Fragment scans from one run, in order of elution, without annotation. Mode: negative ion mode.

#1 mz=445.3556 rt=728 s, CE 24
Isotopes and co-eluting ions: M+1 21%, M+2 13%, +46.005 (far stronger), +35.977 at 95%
445.356 100
325.185 29
232.215 19
106.005 18
62.072 16

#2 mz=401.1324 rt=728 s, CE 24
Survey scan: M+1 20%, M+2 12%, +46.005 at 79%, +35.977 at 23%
269.035 100
339.203 19
90.122 15
59.981 14
61.987 14
69.087 13

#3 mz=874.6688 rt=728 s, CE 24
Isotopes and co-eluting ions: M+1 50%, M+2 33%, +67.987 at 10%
61.987 100
798.660 19
281.250 18
799.659 17
92.074 15
168.043 9
797.650 9
112.985 8
800.625 7
127.000 6
282.259 6
309.279 5
465.237 5
344.781 5

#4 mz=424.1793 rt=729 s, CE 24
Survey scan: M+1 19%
339.201 100
61.987 54
83.049 25
340.205 18
384.305 14
224.169 14
285.973 13
92.077 12
75.908 11

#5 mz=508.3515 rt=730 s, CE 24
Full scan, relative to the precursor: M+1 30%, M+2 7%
61.987 100
59.013 67
92.075 9
339.201 6
446.358 6
60.016 4

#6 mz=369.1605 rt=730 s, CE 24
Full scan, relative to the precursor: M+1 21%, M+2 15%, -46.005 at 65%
61.987 100
311.171 96
92.075 48
339.420 26
132.071 26
54.971 21

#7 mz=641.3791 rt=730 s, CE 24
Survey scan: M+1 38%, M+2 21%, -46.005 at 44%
463.276 100
505.322 78
595.366 50
92.074 43
345.929 28
163.162 28
61.987 28
234.916 28
249.881 26
360.953 26
161.172 25

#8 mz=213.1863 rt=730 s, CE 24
213.186 100
61.987 47
92.076 19
180.033 16
168.989 15
59.012 14
128.035 12
197.992 11
180.859 11
167.871 10
83.024 8
131.060 7

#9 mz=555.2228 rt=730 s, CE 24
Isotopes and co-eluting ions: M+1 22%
497.169 100
338.875 35
300.064 31
357.327 31
339.197 31
61.987 26
79.940 25

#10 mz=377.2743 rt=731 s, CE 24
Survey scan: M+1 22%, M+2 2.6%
92.072 100
92.077 78
212.080 66
307.847 65
242.909 64
80.973 58
59.025 55

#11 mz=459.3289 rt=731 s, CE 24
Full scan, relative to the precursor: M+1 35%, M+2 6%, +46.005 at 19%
459.328 100
51.037 4
339.200 3
61.987 3
169.942 2
277.835 2
75.992 2
51.035 2

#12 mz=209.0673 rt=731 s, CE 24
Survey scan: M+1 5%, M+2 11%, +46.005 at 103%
209.067 100
207.012 48
61.987 39
76.969 39
119.961 39
191.056 38
164.896 20
107.925 18
128.034 18
92.074 16

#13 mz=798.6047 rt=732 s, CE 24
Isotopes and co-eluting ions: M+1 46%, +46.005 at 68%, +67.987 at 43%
281.249 100
619.406 34
61.987 32
754.578 31
575.337 30
339.328 30
408.757 28
199.162 27
723.968 26
232.756 25
104.990 24

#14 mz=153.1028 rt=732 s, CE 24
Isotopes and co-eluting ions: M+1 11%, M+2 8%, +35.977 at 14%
81.045 100
92.075 59
59.012 52
95.060 48
153.103 40
83.049 38
65.997 31
67.029 18

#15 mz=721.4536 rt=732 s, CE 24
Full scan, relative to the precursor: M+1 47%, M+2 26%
83.024 100
61.987 15
303.234 14
219.073 13
341.699 13
537.026 12
643.124 12
423.033 11
356.066 11
226.012 11
77.102 11
60.080 10

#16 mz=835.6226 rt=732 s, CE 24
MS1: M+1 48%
61.987 100
281.249 27
255.233 14
282.254 12
283.264 9
311.296 8
342.260 6
92.077 5
92.073 5
301.220 4
62.932 3

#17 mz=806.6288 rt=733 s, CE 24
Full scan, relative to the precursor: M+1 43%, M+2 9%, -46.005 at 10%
255.233 100
627.524 62
281.249 61
628.525 45
61.987 45
282.253 30
256.237 25
759.619 24
746.565 17
732.593 17
480.581 14
92.073 14
657.437 13
213.811 12

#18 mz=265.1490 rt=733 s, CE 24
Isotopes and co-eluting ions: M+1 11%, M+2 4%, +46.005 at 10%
265.148 100
61.987 18
180.034 12
96.959 11
83.024 9
132.077 8
112.985 7
59.091 7
56.911 6

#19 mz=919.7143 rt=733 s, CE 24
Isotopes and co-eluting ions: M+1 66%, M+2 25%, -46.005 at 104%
741.611 100
92.075 47
146.965 37
742.610 33
158.975 19
498.438 16
65.013 14

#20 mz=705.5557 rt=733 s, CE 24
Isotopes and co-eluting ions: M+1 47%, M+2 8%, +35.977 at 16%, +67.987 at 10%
645.532 100
255.233 74
61.987 55
397.875 45
418.350 41
388.163 35
535.178 35
62.071 26

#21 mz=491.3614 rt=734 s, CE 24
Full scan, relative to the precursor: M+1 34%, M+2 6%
61.987 100
92.077 94
325.185 79
248.025 75
436.276 73
115.028 72
177.097 70
77.105 59

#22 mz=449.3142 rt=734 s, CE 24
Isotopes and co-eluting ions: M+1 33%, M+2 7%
92.078 100
92.073 85
61.987 80
82.962 52
73.927 48
100.852 48
212.095 46
96.113 44
53.073 40

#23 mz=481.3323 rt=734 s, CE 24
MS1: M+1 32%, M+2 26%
61.987 100
311.169 63
417.686 62
386.070 54
74.092 50

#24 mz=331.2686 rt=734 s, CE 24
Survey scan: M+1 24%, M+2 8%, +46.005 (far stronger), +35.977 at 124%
331.267 100
92.076 20
139.128 20
92.071 19
76.901 17
61.987 15

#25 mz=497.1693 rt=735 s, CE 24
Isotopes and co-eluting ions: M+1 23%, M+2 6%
497.168 100
61.987 22
281.181 20
454.428 17
439.689 17
369.855 16
115.871 16
392.657 15
124.882 14
51.029 13

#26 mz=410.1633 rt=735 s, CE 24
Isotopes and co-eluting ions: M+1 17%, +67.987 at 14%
325.185 100
61.987 22
326.189 20
391.237 10

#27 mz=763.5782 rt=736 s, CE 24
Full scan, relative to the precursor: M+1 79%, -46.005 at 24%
61.987 100
627.521 52
255.233 44
253.217 29
152.021 26
92.077 26
215.009 26

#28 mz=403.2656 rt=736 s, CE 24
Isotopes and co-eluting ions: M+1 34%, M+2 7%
403.264 100
269.035 51
61.987 38
383.885 20
163.133 18
178.154 16

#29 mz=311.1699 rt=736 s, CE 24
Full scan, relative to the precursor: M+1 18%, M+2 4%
311.169 100
183.012 2

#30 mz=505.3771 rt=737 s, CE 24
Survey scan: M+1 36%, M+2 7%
59.013 100
445.354 8
459.330 7
92.075 4
446.357 3
460.331 2

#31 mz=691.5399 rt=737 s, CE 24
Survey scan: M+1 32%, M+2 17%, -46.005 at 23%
92.076 100
646.536 93
645.532 76
425.942 62
392.435 58
284.224 58

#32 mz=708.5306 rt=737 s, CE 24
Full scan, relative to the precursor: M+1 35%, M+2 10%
61.987 100
92.075 44
481.318 21
685.394 21
134.166 17

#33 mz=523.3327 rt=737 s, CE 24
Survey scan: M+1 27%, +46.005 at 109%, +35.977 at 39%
61.987 100
391.237 83
84.252 35
112.534 34
190.616 34
92.169 31
61.660 31
142.480 31

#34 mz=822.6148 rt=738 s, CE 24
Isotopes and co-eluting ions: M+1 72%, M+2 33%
61.987 100
281.249 7
771.641 6
282.252 6
760.605 6
628.519 5
92.074 5
283.264 4
480.814 4
423.688 4
163.901 3
221.053 3
66.063 3

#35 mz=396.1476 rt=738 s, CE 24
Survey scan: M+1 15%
311.170 100
61.987 39
312.172 26
339.201 19
361.685 9
92.075 8
396.147 8
327.186 7
151.893 7
272.097 7
196.097 6

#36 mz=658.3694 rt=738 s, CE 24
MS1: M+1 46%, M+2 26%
61.987 100
425.722 6
121.498 6
56.356 5
79.343 5

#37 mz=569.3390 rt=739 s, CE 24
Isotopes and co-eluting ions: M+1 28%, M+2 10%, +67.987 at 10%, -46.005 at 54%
391.235 100
92.073 46
392.238 45
121.028 32
50.047 19

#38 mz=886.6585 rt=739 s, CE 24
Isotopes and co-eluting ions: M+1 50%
112.984 100
92.075 88
127.000 70
281.248 70
61.987 53
645.952 40
745.353 36
649.266 32
718.438 30
819.552 30

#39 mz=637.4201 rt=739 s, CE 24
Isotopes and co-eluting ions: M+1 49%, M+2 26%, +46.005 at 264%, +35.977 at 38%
505.323 100
506.321 65
424.166 26
186.026 26
138.915 26
240.779 23

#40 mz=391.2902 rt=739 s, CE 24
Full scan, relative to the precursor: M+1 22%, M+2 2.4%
59.013 100
92.074 3
331.267 2

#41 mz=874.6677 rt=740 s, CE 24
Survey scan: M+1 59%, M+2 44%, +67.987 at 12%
61.987 100
798.666 27
799.656 18
281.251 14
797.659 12
168.043 12
92.072 9
92.077 8
741.598 7
800.634 6
263.293 6
286.208 6
112.984 5
76.972 5

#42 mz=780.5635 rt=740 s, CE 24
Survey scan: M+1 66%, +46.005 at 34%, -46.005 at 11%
61.987 100
305.250 39
333.282 19
255.233 13
92.074 13
281.251 11
708.768 10
714.709 9
268.780 9
195.136 7
80.102 7

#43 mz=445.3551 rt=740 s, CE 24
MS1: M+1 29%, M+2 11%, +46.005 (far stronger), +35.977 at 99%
445.354 100
92.072 54
277.907 38
259.714 37
363.910 35
156.898 34
92.077 32
88.056 32
61.987 31
99.113 31

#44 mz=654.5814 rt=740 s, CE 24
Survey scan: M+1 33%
61.987 100
463.278 35
362.378 14
446.664 14

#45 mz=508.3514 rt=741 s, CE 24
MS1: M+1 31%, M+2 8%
61.987 100
59.013 83
146.965 7
494.804 7
354.370 6
163.083 6
300.354 6
60.909 5
182.860 5
61.919 5
82.056 5

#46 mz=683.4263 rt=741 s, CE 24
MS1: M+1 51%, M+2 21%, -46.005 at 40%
505.324 100
506.321 36
638.417 28
59.013 20
61.987 18
637.417 18
217.164 14

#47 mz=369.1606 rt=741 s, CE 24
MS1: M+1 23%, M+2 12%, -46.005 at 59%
92.073 100
311.170 93
61.987 92
308.888 43
367.234 40
315.379 38
266.746 35
192.020 33
83.049 30

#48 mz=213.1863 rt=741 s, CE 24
213.186 100
61.987 38
180.033 17
180.858 12
59.012 12
92.076 12
167.873 11
128.009 9
168.989 8
83.024 7
197.992 7
124.957 7
211.169 7
133.133 6

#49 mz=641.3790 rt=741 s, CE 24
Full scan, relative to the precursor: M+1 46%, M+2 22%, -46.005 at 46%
505.322 100
463.272 64
506.322 43
61.987 39
533.938 32
138.119 30
220.090 30
155.130 28
186.806 26
52.077 24

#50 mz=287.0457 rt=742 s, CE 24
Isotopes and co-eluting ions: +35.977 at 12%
154.946 100
59.012 45
285.272 37
61.987 31
92.077 22
105.961 17
251.167 17
61.048 15

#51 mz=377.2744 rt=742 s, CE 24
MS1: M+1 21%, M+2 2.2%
310.944 100
289.170 95
195.919 87
218.268 87

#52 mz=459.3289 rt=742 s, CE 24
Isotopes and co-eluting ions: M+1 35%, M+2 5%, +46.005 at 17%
459.328 100
51.037 5
272.119 3
383.263 3
243.098 2
61.987 2
77.878 2
51.035 2

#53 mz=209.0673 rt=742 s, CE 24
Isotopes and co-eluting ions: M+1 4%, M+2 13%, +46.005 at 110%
209.066 100
119.962 47
207.012 46
61.987 43
59.012 30
76.969 27
191.056 26
127.001 24
137.120 16
96.037 16

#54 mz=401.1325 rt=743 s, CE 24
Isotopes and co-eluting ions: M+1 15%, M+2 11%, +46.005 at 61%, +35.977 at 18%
269.034 100
341.667 18
63.969 16
165.829 15
52.072 14
61.987 12

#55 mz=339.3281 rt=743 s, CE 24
339.328 100
61.987 9
92.074 7
183.013 6
293.781 3
278.187 3
258.910 3
112.097 3

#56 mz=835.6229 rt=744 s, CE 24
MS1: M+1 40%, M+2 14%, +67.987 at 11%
61.987 100
281.249 21
282.253 18
255.233 16
311.298 10
92.074 10
759.607 8
760.611 8
283.263 8
819.316 7
758.620 6
610.042 6
223.133 6
62.072 4

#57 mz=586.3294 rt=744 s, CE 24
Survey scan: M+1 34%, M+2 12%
61.987 100
92.075 21
248.783 8
291.812 8
65.972 6

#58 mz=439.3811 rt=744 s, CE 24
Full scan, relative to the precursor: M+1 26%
92.077 100
61.987 95
419.395 69
83.049 57
303.930 49
113.023 48
248.126 45
250.798 44

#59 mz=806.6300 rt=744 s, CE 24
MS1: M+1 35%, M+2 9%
255.234 100
281.249 81
627.523 63
61.987 41
628.526 39
282.252 34
759.611 32
256.236 21
629.525 19
760.621 17
536.431 12
92.077 12
331.265 11
182.791 11

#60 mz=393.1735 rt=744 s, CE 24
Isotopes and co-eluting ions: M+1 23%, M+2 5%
59.013 100
325.185 21
311.169 13
61.987 12
326.188 6
312.173 4
60.016 3
383.083 3
301.805 3
343.789 2
315.008 2

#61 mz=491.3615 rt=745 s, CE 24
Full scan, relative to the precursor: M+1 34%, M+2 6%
61.987 100
92.076 98
257.175 86
175.091 80
325.185 78
339.199 72

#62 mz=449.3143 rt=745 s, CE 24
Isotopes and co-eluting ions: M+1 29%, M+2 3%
92.074 100
61.987 72
342.004 71
331.190 63
263.021 56
63.081 47

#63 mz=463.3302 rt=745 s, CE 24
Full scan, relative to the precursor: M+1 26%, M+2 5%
59.013 100
61.987 58
92.074 23
415.692 11
266.238 11
461.342 10
166.044 10
83.115 10
58.978 7

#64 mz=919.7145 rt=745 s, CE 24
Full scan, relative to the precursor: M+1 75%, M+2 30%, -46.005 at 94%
741.606 100
742.605 39
115.920 28
794.415 28
92.073 27
426.972 27
586.956 25
536.229 25
117.952 24
321.136 23
204.206 22
231.245 21
146.966 21
98.131 20

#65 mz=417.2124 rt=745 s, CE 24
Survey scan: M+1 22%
417.211 100
92.075 69
297.155 36
336.966 34
83.956 33
124.862 30
141.120 29
61.987 29
124.985 29
187.185 29
83.885 27
85.907 26
181.804 26

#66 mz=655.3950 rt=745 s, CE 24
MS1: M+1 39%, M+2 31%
61.987 100
595.365 44
92.072 41
463.272 39
92.077 35
228.197 31
494.094 30
633.204 30
430.770 29
288.991 28
163.967 27

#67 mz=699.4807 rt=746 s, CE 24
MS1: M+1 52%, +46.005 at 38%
61.987 100
699.477 49
281.250 27
506.324 12
279.236 10
264.003 7
544.784 7
157.088 7
115.882 6
53.993 6

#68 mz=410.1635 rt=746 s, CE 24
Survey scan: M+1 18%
325.185 100
326.189 25
61.987 19
92.076 14
304.897 8
131.939 8
183.151 8
130.110 7
63.068 6

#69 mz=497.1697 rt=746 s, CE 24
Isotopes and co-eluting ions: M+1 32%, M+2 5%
497.169 100
396.250 20
171.982 19
61.987 18
479.769 18
75.066 16
140.093 16

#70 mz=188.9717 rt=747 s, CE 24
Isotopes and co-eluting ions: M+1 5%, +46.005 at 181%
160.976 100
121.029 63
61.987 47
143.868 41
59.012 21
92.075 17
187.097 13
188.972 12
83.024 11
125.096 11
118.965 10
187.134 10
89.942 8

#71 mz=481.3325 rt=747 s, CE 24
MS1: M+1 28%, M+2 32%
61.987 100
368.900 78
141.949 71
354.050 66

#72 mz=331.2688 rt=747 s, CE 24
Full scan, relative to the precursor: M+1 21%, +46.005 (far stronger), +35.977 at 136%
331.268 100
273.170 25
61.987 22
55.971 18

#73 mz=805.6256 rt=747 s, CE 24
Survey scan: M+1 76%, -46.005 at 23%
281.249 100
627.522 72
255.234 71
282.253 25
628.523 23
759.609 22
92.072 17
744.553 17
253.218 15
61.987 14
256.237 13
92.078 13
573.971 11
745.564 11

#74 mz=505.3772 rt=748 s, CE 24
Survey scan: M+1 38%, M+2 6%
59.013 100
445.355 9
459.327 8
92.076 4
460.331 3
446.358 3

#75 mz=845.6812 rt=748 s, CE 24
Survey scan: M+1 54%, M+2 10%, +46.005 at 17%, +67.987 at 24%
771.643 100
281.249 99
772.649 57
279.233 35
83.024 34
168.043 33
61.987 26
675.315 14
718.623 14
280.237 14
646.740 14
182.896 13
729.707 13
532.243 12

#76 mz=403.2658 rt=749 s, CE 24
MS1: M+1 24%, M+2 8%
403.266 100
269.034 45
61.987 42
109.924 16
90.873 14
99.064 14

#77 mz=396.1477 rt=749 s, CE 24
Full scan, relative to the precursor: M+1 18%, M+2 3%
311.170 100
61.987 33
312.172 28
92.074 22
339.200 11
326.188 10
157.905 8

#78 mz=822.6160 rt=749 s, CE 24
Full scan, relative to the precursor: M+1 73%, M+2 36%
61.987 100
281.250 8
92.073 7
771.648 5
232.240 4

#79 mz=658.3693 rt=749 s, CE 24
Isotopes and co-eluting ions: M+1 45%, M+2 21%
61.987 100
123.007 7
265.321 6
613.990 6
206.171 5
398.077 5
74.880 5
176.095 5
59.940 4

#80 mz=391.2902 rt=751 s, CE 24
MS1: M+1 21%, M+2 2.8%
59.013 100
331.269 2
92.077 2

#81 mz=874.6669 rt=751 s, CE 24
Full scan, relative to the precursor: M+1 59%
61.987 100
798.656 22
799.659 20
281.249 18
797.660 10
127.000 9
741.611 8
92.076 8
168.042 8
112.985 7
413.755 7
279.052 7
431.261 7
316.124 7

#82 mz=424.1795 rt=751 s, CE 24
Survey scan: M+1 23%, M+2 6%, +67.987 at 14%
339.200 100
61.987 42
340.204 26
424.179 21
92.073 21
273.305 12
70.083 11
76.038 10
54.917 8

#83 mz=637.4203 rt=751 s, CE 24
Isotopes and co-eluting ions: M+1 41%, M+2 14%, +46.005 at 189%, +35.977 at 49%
505.322 100
92.074 60
61.987 31
564.465 29
366.002 28
538.953 27
222.190 25
124.980 24
70.981 20
59.081 19
55.928 18

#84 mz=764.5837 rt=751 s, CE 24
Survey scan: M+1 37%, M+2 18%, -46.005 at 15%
61.987 100
255.233 80
627.519 51
628.527 47
500.186 40
110.064 38
339.404 37
313.157 37
343.383 34
112.933 30

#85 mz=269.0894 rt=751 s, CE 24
59.013 100
267.233 19
237.769 13
141.082 12
100.064 11
83.060 11

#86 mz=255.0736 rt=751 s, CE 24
253.217 100
235.132 26
61.987 26

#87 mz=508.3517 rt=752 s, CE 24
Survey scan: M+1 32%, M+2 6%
61.987 100
59.013 73
460.332 8
339.198 7
450.075 6
146.966 6
228.194 5
247.869 5

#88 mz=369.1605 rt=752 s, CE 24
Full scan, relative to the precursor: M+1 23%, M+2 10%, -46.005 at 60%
311.169 100
61.987 91
92.075 69
365.071 39

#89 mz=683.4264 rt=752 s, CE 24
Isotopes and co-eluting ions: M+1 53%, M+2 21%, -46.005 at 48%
505.322 100
506.327 38
61.987 21
203.771 18
281.234 18
650.037 17
612.260 16
362.017 16
550.595 15
66.905 11

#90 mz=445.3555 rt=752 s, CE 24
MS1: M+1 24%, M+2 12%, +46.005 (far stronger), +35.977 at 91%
445.357 100
92.077 34
257.267 24
236.982 24
92.072 23

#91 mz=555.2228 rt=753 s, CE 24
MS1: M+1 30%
497.169 100
92.074 46
61.987 36
363.249 25
256.798 23
116.846 22
113.012 20
65.897 20

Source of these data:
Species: Homo sapiens
Acquired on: Thermo Q Exactive Orbitrap
Strain: K562
Genotype: IFITM3 overexpression
Material: cultured cells
This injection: group: K562 Oe-IFITM3; chromatography: Reversed phase; ACQUITY UPLC HSS T3 (150 x 2.1mm,1.8um)
Project: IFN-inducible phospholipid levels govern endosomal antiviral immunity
